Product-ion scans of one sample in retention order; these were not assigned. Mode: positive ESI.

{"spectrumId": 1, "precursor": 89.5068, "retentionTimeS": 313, "msms": [[77.999, 2.94], [86.006, 8.97], [87.004, 100.00]]}

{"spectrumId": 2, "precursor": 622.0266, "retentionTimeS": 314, "msms": [[168.004, 6.81], [171.985, 8.82], [243.948, 6.41], [245.039, 7.01], [245.939, 10.62], [329.952, 8.22], [373.966, 7.01], [407.326, 7.01], [477.978, 8.22], [494.015, 9.22], [540.017, 12.83], [548.210, 6.62], [551.667, 9.22], [622.031, 100.00]]}

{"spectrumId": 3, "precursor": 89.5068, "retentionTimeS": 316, "msms": [[77.997, 5.85], [86.004, 3.71], [87.004, 100.00], [88.007, 3.00]]}

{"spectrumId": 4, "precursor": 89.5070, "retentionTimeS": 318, "msms": [[77.998, 3.48], [86.005, 3.53], [87.004, 100.00]]}

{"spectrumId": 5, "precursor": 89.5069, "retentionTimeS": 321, "msms": [[77.998, 7.09], [86.007, 3.88], [87.004, 100.00]]}

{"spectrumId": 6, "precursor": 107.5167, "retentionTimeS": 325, "msms": [[76.998, 100.00], [86.002, 96.97], [88.932, 39.40], [95.012, 90.92], [95.121, 51.51], [98.950, 54.54], [99.008, 93.95]]}

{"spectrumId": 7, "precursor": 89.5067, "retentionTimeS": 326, "msms": [[77.999, 8.51], [86.006, 7.93], [87.003, 100.00], [88.004, 3.47]]}

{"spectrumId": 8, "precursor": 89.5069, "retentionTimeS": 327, "msms": [[77.999, 10.91], [86.008, 8.51], [87.004, 100.00]]}

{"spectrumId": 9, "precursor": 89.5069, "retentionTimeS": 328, "msms": [[77.999, 11.55], [86.006, 8.61], [87.004, 100.00], [87.071, 4.01]]}

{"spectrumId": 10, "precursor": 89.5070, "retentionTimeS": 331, "msms": [[77.998, 11.00], [81.999, 2.01], [86.006, 5.63], [87.004, 100.00]]}

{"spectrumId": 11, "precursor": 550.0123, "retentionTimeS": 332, "msms": [[115.960, 43.63], [133.969, 11.20], [321.926, 11.20], [364.368, 12.35], [453.289, 11.58], [460.259, 14.67], [461.239, 10.81], [470.980, 21.62], [507.080, 15.44], [525.999, 22.40], [526.996, 100.00], [527.493, 36.30], [528.169, 11.20], [528.984, 12.74]]}

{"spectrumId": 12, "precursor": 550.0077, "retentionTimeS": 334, "msms": [[84.048, 16.66], [133.969, 38.72], [215.993, 15.69], [247.934, 20.09], [273.896, 17.15], [452.770, 18.14], [490.267, 17.15], [509.772, 17.65], [525.990, 29.91], [526.994, 100.00], [527.499, 59.33], [528.503, 17.15], [531.014, 16.17], [538.493, 38.23]]}

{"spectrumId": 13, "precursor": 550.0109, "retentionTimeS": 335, "msms": [[115.958, 15.28], [151.944, 8.27], [227.926, 8.27], [324.342, 11.28], [380.866, 9.27], [389.793, 8.02], [420.786, 13.28], [456.353, 10.53], [500.422, 8.02], [518.230, 8.02], [526.993, 100.00], [527.485, 14.78], [527.998, 13.54], [529.001, 8.02]]}

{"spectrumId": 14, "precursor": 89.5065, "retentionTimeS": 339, "msms": [[77.998, 6.00], [86.008, 4.55], [87.004, 100.00]]}

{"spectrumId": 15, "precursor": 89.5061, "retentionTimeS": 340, "msms": [[77.999, 5.86], [86.005, 11.05], [87.004, 100.00]]}

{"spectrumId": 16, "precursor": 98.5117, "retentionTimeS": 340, "msms": [[78.000, 6.30], [87.004, 100.00], [90.006, 2.98], [95.012, 9.62], [96.009, 46.51], [97.010, 6.19]]}

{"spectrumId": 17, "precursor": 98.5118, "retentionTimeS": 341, "msms": [[78.000, 6.90], [82.997, 3.45], [86.007, 3.55], [87.004, 100.00], [87.088, 3.35], [90.008, 2.56], [96.009, 93.90], [97.011, 10.55]]}

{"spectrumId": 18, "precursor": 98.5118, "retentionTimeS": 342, "msms": [[77.999, 13.01], [86.007, 3.45], [87.004, 83.01], [87.027, 4.12], [87.119, 2.66], [90.946, 3.19], [96.009, 100.00], [97.012, 7.84]]}

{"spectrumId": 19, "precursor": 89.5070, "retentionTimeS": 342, "msms": [[77.998, 8.32], [82.995, 2.45], [87.004, 100.00]]}

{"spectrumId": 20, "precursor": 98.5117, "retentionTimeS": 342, "msms": [[82.995, 2.78], [86.006, 7.84], [87.003, 100.00], [88.004, 5.82], [89.014, 3.41], [89.939, 3.16], [95.011, 11.38], [96.009, 80.52]]}

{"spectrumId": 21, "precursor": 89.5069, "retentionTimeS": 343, "msms": [[77.999, 8.89], [86.006, 6.77], [87.004, 100.00]]}

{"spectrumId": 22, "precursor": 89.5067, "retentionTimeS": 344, "msms": [[77.999, 18.58], [86.005, 3.17], [87.004, 100.00], [88.006, 2.64]]}

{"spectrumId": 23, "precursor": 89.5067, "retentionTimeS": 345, "msms": [[78.000, 5.81], [87.004, 100.00]]}

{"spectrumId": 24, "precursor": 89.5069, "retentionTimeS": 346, "msms": [[77.998, 9.23], [82.999, 2.07], [86.009, 2.39], [87.004, 100.00], [87.105, 2.28]]}

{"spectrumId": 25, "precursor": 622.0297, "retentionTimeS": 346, "msms": [[194.960, 9.75], [210.920, 8.91], [216.009, 9.75], [228.906, 14.21], [243.946, 13.09], [244.923, 9.47], [245.939, 16.99], [285.956, 12.82], [317.974, 9.19], [397.842, 9.47], [452.835, 8.64], [469.155, 11.15], [540.021, 20.06], [622.026, 100.00]]}

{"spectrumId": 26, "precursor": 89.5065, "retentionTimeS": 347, "msms": [[78.000, 7.79], [86.007, 4.98], [87.004, 100.00], [88.003, 3.34]]}

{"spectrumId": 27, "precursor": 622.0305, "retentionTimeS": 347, "msms": [[102.059, 4.53], [157.938, 4.97], [195.005, 4.53], [232.937, 4.68], [247.933, 4.39], [269.937, 4.39], [371.313, 4.39], [488.866, 5.85], [494.030, 5.55], [526.320, 6.73], [540.004, 11.55], [558.011, 5.26], [588.832, 5.26], [622.029, 100.00]]}

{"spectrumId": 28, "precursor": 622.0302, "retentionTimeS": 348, "msms": [[147.045, 7.93], [158.986, 9.52], [205.977, 8.73], [331.958, 12.96], [397.913, 10.85], [406.764, 7.93], [413.990, 9.26], [457.428, 9.00], [501.168, 9.00], [540.002, 13.49], [540.985, 9.79], [550.214, 8.73], [558.014, 8.20], [622.031, 100.00]]}

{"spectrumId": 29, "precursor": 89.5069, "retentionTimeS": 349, "msms": [[77.999, 8.73], [86.007, 6.62], [87.004, 100.00]]}

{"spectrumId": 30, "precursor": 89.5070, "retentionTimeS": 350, "msms": [[77.999, 5.24], [82.997, 2.30], [87.004, 100.00]]}

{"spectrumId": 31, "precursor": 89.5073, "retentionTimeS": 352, "msms": [[77.998, 11.93], [82.997, 4.64], [86.006, 8.36], [87.004, 100.00], [88.003, 3.03]]}

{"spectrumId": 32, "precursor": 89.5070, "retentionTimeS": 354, "msms": [[77.998, 12.45], [86.006, 5.02], [87.004, 100.00]]}

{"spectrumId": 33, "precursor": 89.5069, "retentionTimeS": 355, "msms": [[77.998, 9.63], [86.007, 3.19], [87.003, 100.00]]}

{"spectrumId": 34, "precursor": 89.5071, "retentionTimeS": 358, "msms": [[77.998, 5.87], [86.007, 5.55], [87.004, 100.00]]}

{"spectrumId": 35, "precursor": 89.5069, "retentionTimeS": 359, "msms": [[78.000, 8.25], [86.007, 5.07], [87.004, 100.00]]}

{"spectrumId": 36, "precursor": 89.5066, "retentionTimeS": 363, "msms": [[77.998, 7.05], [86.006, 5.89], [87.004, 100.00]]}

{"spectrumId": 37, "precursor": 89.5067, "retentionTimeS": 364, "msms": [[77.999, 10.13], [86.008, 8.50], [87.004, 100.00], [88.003, 2.12]]}

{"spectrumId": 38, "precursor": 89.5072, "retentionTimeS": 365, "msms": [[77.998, 10.92], [86.009, 3.42], [87.004, 100.00], [87.113, 2.15], [88.004, 3.88]]}

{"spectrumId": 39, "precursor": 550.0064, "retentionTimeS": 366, "msms": [[113.960, 17.93], [115.957, 22.07], [133.971, 24.49], [151.984, 17.24], [324.851, 11.04], [390.978, 12.07], [434.314, 13.45], [509.311, 11.72], [525.996, 19.31], [526.991, 100.00], [527.462, 14.48], [527.492, 17.93], [527.523, 17.59], [528.004, 10.35]]}

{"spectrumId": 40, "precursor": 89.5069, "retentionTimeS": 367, "msms": [[78.001, 3.16], [86.007, 8.63], [87.004, 100.00], [88.004, 4.76]]}

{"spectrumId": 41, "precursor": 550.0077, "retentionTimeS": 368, "msms": [[115.957, 24.24], [172.999, 15.15], [227.895, 11.36], [373.806, 10.99], [476.682, 15.53], [478.754, 17.42], [490.868, 11.36], [499.242, 11.74], [511.053, 13.26], [526.019, 10.99], [526.990, 100.00], [527.497, 40.16], [527.988, 21.59], [538.495, 12.50]]}

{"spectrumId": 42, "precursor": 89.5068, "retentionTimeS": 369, "msms": [[77.998, 7.56], [86.008, 9.11], [87.004, 100.00]]}

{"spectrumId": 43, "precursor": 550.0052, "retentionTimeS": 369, "msms": [[115.956, 9.94], [133.968, 19.87], [185.995, 10.93], [247.930, 14.90], [247.952, 10.60], [331.909, 9.60], [453.431, 10.60], [468.033, 9.60], [483.261, 10.93], [525.081, 9.60], [526.997, 100.00], [528.002, 11.26], [530.972, 20.20], [538.501, 15.56]]}

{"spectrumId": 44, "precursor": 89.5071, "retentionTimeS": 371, "msms": [[77.999, 10.45], [86.005, 2.77], [87.004, 100.00], [87.082, 2.45]]}

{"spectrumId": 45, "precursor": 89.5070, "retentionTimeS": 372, "msms": [[77.998, 4.84], [79.018, 2.38], [86.002, 2.22], [87.003, 100.00], [88.006, 2.50]]}

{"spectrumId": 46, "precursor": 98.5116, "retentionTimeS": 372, "msms": [[77.998, 6.12], [83.000, 2.92], [87.004, 100.00], [87.122, 2.92], [88.002, 2.45], [89.963, 2.45], [90.947, 4.62], [94.995, 3.39], [95.011, 2.83], [96.009, 70.51], [97.009, 3.77]]}

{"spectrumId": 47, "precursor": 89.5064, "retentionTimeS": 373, "msms": [[77.998, 9.92], [86.005, 2.33], [87.004, 100.00]]}

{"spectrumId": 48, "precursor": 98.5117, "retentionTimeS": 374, "msms": [[77.998, 14.82], [82.995, 3.13], [86.005, 3.03], [87.003, 100.00], [87.119, 3.45], [88.004, 5.11], [89.960, 2.51], [90.948, 6.99], [95.982, 2.30], [96.009, 65.43], [97.008, 6.05]]}

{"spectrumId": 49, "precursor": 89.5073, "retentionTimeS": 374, "msms": [[77.001, 2.11], [77.998, 9.03], [82.995, 3.08], [86.006, 9.45], [87.003, 100.00]]}

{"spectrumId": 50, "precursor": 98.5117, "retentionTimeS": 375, "msms": [[77.999, 8.15], [81.938, 2.50], [86.007, 17.47], [87.004, 100.00], [96.008, 70.56], [97.009, 2.25]]}

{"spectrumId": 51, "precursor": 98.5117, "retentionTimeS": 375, "msms": [[77.997, 8.22], [86.004, 2.52], [87.003, 100.00], [90.948, 8.22], [95.012, 3.62], [96.008, 59.77], [96.119, 4.50]]}

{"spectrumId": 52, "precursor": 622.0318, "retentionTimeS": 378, "msms": [[89.061, 8.37], [256.124, 6.79], [259.900, 6.11], [335.166, 10.18], [363.431, 6.79], [380.861, 6.79], [393.957, 7.92], [449.296, 7.46], [518.700, 7.01], [533.301, 9.50], [547.883, 6.11], [560.007, 6.34], [617.317, 7.24], [622.029, 100.00]]}

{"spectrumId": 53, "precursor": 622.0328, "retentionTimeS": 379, "msms": [[124.079, 7.50], [150.063, 6.82], [150.982, 6.14], [164.963, 8.41], [212.903, 7.73], [285.947, 9.55], [373.017, 6.14], [393.963, 6.59], [455.986, 8.64], [493.821, 6.14], [536.695, 8.18], [540.013, 14.09], [564.722, 7.50], [622.039, 100.00]]}

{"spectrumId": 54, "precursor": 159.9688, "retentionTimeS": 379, "msms": [[89.962, 8.42], [90.956, 17.19], [116.981, 10.88], [117.907, 9.47], [128.950, 20.35], [131.971, 14.73], [132.944, 9.12], [135.944, 9.47], [137.982, 8.77], [141.959, 36.13], [143.972, 9.12], [147.974, 17.19], [157.016, 8.77], [159.971, 100.00]]}

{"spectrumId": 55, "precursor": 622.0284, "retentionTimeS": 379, "msms": [[146.094, 7.03], [241.949, 11.34], [245.932, 11.11], [353.958, 8.39], [415.872, 10.88], [477.988, 12.47], [503.821, 7.48], [540.006, 18.37], [562.710, 7.93], [567.622, 7.26], [571.682, 7.71], [574.229, 7.26], [592.476, 8.62], [622.028, 100.00]]}

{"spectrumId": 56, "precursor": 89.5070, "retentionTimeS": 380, "msms": [[77.996, 7.01], [86.005, 5.86], [87.004, 100.00], [88.004, 5.23]]}

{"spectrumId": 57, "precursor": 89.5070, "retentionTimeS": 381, "msms": [[77.998, 12.70], [86.007, 5.07], [87.004, 100.00]]}

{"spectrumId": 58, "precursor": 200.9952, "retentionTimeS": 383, "msms": [[89.965, 6.69], [98.977, 7.48], [116.986, 7.48], [128.957, 8.12], [129.956, 6.85], [130.966, 8.76], [131.971, 6.37], [141.959, 8.12], [148.972, 6.37], [159.967, 35.18], [176.970, 9.88], [177.980, 100.00], [178.975, 15.44], [195.965, 18.95]]}

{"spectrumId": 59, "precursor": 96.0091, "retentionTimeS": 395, "msms": [[83.993, 11.22], [86.006, 27.81], [92.999, 100.00], [96.007, 23.41]]}

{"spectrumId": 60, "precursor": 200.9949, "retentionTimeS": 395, "msms": [[74.955, 23.66], [115.976, 48.97], [131.974, 33.20], [147.967, 12.45], [149.985, 31.54], [159.940, 14.11], [159.971, 100.00], [160.968, 14.11], [176.970, 17.02], [177.955, 29.05], [177.981, 80.52], [178.979, 31.96], [194.965, 21.17], [195.966, 29.47]]}

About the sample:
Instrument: maXis 4G
Study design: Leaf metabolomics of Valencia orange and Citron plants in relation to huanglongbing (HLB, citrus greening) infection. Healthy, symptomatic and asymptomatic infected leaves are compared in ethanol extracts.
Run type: blank
Dataset: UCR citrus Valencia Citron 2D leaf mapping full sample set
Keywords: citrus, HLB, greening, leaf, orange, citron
